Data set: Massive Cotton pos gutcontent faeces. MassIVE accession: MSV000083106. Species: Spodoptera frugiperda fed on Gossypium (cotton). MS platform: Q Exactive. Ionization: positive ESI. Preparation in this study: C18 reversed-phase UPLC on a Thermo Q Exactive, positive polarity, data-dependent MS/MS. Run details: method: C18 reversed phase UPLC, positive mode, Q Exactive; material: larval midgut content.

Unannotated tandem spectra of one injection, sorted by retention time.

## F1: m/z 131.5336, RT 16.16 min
strong (>30%): 88.0048
medium (5-30%): 78.9995 97.0101 111.0206 115.9644
weak (<5%): 72.0815 91.0090

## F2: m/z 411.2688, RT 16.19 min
strong (>30%): 158.9874 411.2692
medium (5-30%): 140.9770
weak (<5%): 393.2056

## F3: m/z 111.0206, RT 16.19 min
strong (>30%): 70.0657 88.0048
medium (5-30%): 77.9993 78.9996 97.0101

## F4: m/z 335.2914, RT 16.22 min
strong (>30%): 170.9951 174.9900 185.0107 189.0057 203.0211 225.0419 279.0889
medium (5-30%): 157.0159 169.0158 227.0579

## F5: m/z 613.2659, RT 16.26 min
strong (>30%): 569.2751 571.2553 613.2647
medium (5-30%): 423.2179 424.2226 481.2255 496.2456 511.2350 527.2647 570.2462

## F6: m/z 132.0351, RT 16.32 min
strong (>30%): 88.0048 89.0025
medium (5-30%): 78.9995 79.9974 97.0100 98.0077 111.0207 112.0182 115.9643 117.9597

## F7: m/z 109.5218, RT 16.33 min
strong (>30%): 77.9994 87.0046
medium (5-30%): 69.0453
weak (<5%): 68.0502

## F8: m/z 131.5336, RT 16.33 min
strong (>30%): 88.0048
medium (5-30%): 78.9995 97.0098 100.0141 111.0205 115.9642 116.9722

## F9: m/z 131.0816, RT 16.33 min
strong (>30%): 88.0048
medium (5-30%): 78.9996 97.0099 111.0206 115.9642

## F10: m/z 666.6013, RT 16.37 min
strong (>30%): 153.0035 171.0140 391.3060 643.5884
medium (5-30%): 121.0140 137.0085 155.0192 184.0735 194.0300 389.2913

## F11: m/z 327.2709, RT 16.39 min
strong (>30%): 77.0059 95.0164 327.2713
medium (5-30%): 95.0859 97.0142 110.9691 118.0322 201.2233 217.9346 217.9477

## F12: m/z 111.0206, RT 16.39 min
strong (>30%): 88.0049
medium (5-30%): 70.0658 77.9994 78.9996 87.0045 97.0101

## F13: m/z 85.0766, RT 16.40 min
strong (>30%): 85.0766
medium (5-30%): 58.0659 68.0501
weak (<5%): 58.0294 58.8987

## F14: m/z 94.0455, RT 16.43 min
strong (>30%): 62.0245 71.0298
medium (5-30%): 51.9045 67.0550 80.0349

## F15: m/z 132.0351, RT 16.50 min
strong (>30%): 88.0048 89.0025
medium (5-30%): 78.9995 79.9972 97.0098 98.0076 111.0208 112.0184 115.9643 117.9598

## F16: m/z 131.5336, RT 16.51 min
strong (>30%): 88.0048
medium (5-30%): 78.9995 97.0100 111.0206 115.9643

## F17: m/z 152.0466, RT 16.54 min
strong (>30%): 88.0048 111.0206
medium (5-30%): 78.9995 97.0100 100.0144 115.9643 133.9747 138.9801

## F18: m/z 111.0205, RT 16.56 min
strong (>30%): 78.9996 88.0048
medium (5-30%): 70.0658 77.9992 97.0098
weak (<5%): 97.0455

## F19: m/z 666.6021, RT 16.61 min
strong (>30%): 153.0035 171.0140 391.3060 643.5880
medium (5-30%): 137.0085 155.0191 194.0295 414.3213
weak (<5%): 217.0526 389.2905

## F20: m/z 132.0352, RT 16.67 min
strong (>30%): 88.0048 89.0025
medium (5-30%): 78.9996 79.9974 97.0100 98.0076 111.0205 112.0181 115.9643 116.9721

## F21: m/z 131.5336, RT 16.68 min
strong (>30%): 88.0048
medium (5-30%): 78.9996 97.0099 111.0207 115.9643 116.9721

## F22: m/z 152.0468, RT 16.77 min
strong (>30%): 88.0048 111.0206
medium (5-30%): 78.9995 97.0100 100.0143 115.9643 133.9748 138.9801
weak (<5%): 91.0091 116.9722

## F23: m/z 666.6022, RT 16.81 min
strong (>30%): 153.0035 171.0139 391.3058 643.5870
medium (5-30%): 137.0085 155.0192
weak (<5%): 194.0301 414.3209

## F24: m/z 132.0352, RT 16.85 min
strong (>30%): 88.0048 89.0025
medium (5-30%): 78.9994 79.9972 97.0100 98.0076 111.0208 112.0182 115.9642 117.9596

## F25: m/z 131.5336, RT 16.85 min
strong (>30%): 88.0048
medium (5-30%): 78.9996 97.0099 111.0205 115.9642 116.9721
weak (<5%): 50.0655

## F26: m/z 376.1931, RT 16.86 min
strong (>30%): 335.1665
medium (5-30%): 331.1354 333.1509 376.1934

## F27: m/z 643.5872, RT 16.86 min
strong (>30%): 153.0034 171.0140 391.3059 523.2335 583.2566 599.2865 611.2495 643.5870
medium (5-30%): 137.0087 479.2435

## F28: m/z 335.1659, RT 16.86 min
strong (>30%): 333.1521 335.1678
medium (5-30%): 81.0702 81.8970 116.1557 191.0361 259.1593 323.1037 331.1354

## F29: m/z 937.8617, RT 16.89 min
strong (>30%): 213.0065 214.9857 229.0015 937.8612
medium (5-30%): 194.9960 196.9750 197.0115 198.9908 210.9906 247.0119

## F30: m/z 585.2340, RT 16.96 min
strong (>30%): 481.2229 498.2260 525.2115 585.2350
medium (5-30%): 183.1345 223.1832 425.2321 453.1961 453.2269 497.2165

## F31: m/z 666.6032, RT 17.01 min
strong (>30%): 153.0034 171.0140
medium (5-30%): 121.0138 137.0086 155.0190 194.0298 391.3061 414.3201 643.5872
weak (<5%): 178.0349

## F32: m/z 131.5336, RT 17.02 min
strong (>30%): 88.0048
medium (5-30%): 78.9996 97.0101 111.0205 115.9643 116.9722
weak (<5%): 91.0093 115.9602

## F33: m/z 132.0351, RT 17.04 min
strong (>30%): 88.0048 89.0025
medium (5-30%): 78.9996 79.9971 97.0100 98.0076 111.0205 112.0182 115.9642 116.9721

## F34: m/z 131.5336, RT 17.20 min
strong (>30%): 88.0048
medium (5-30%): 78.9995 97.0098 100.0144 111.0206 115.9642

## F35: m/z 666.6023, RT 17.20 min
strong (>30%): 153.0035 171.0140 391.3058
medium (5-30%): 121.0138 137.0086 155.0192 194.0302 643.5878
weak (<5%): 178.0350 414.3228

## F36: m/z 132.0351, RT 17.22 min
strong (>30%): 88.0048 89.0025
medium (5-30%): 78.9995 79.9973 97.0103 98.0075 111.0206 112.0183 115.9642 116.9721

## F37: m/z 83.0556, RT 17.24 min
strong (>30%): 56.0502 57.0535
weak (<5%): 67.0297

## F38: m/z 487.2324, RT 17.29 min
strong (>30%): 487.2317
medium (5-30%): 142.9384 216.1855
weak (<5%): 58.0210 82.9664 93.0718 151.9206 185.1325 216.1982 426.4343

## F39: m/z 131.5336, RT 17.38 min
strong (>30%): 88.0048
medium (5-30%): 78.9995 97.0102 111.0208 115.9645 116.9721

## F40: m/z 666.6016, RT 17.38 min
strong (>30%): 153.0035 171.0140 643.5869
medium (5-30%): 137.0085 155.0190 178.0348 194.0299 389.2900 391.3059 588.1613

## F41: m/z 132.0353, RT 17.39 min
strong (>30%): 88.0048 89.0025
medium (5-30%): 78.9996 79.9973 97.0100 100.0144 111.0207 112.0184 115.9645 117.9596

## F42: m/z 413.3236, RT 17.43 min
strong (>30%): 413.3232
medium (5-30%): 216.8281
weak (<5%): 55.0041 55.0376 91.0850 97.0459 225.1786

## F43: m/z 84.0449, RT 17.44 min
strong (>30%): 57.0535 84.0450
medium (5-30%): 56.0502

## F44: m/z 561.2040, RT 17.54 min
strong (>30%): 213.0910 243.1016 343.0263 361.0370 384.0534 479.1516 497.1628 520.1786 538.1891 561.2042

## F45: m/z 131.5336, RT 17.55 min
strong (>30%): 78.9995 88.0048
medium (5-30%): 64.8898 86.0866 97.0101 99.0101 107.8744 110.0455 115.9644

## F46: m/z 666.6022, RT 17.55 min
strong (>30%): 153.0035 171.0139
medium (5-30%): 137.0086 155.0191 194.0300 391.3058 643.5875
weak (<5%): 121.0138 178.0350 414.3219

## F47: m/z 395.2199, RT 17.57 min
strong (>30%): 158.9953 173.0108 174.9901 189.0060 313.1675 331.1776 349.1878 354.1936
medium (5-30%): 116.9721 177.0057

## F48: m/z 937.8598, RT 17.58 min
strong (>30%): 213.0064 214.9857 229.0015 937.8615
medium (5-30%): 194.9959 196.9752 197.0116 198.9909 210.9908 247.0120

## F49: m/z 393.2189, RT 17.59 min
strong (>30%): 309.1514 311.1663 329.1771
medium (5-30%): 217.0477 307.1354 327.1605 347.1882 352.1933
weak (<5%): 158.9873

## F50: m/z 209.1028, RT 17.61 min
strong (>30%): 72.0450 173.0741 192.0687
medium (5-30%): 96.9957 120.0478 138.0581 146.0632 164.0737 181.1003 191.0847

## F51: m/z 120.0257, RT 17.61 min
strong (>30%): 54.9312 79.0296 93.0452 96.9957

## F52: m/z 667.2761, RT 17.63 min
strong (>30%): 153.0035 171.0139 493.2234 580.2679 607.2553 644.5901 667.2761
medium (5-30%): 172.0132 565.2446 635.2495

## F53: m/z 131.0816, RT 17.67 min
strong (>30%): 88.0048
medium (5-30%): 78.9995 97.0103 111.0204 115.9642
weak (<5%): 87.1036

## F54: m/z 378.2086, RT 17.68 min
strong (>30%): 335.1665 337.1823 355.1928
medium (5-30%): 333.1510 378.2090

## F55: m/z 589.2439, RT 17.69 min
strong (>30%): 589.2443
medium (5-30%): 291.1936 485.2340 529.2249 530.2297
weak (<5%): 72.0429 321.2384 327.7159 497.7032 501.2246

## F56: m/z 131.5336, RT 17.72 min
strong (>30%): 88.0048
medium (5-30%): 78.9995 97.0098 111.0204 115.9641
weak (<5%): 69.9943 85.0765 116.9721

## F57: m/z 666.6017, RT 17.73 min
strong (>30%): 153.0035 171.0140 391.3057
medium (5-30%): 137.0085 155.0191 194.0301 643.5878
weak (<5%): 121.0138 414.3212

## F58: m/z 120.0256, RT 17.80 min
strong (>30%): 79.0296 93.0451 111.9872
medium (5-30%): 97.0846

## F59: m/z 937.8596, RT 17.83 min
strong (>30%): 213.0064 214.9857 229.0015 937.8619
medium (5-30%): 194.9960 196.9754 197.0116 198.9909 210.9908 247.0117

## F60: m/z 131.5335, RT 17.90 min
strong (>30%): 78.9995 88.0048
medium (5-30%): 97.0100 97.9813 111.0208 115.9643
weak (<5%): 50.0651 67.9742
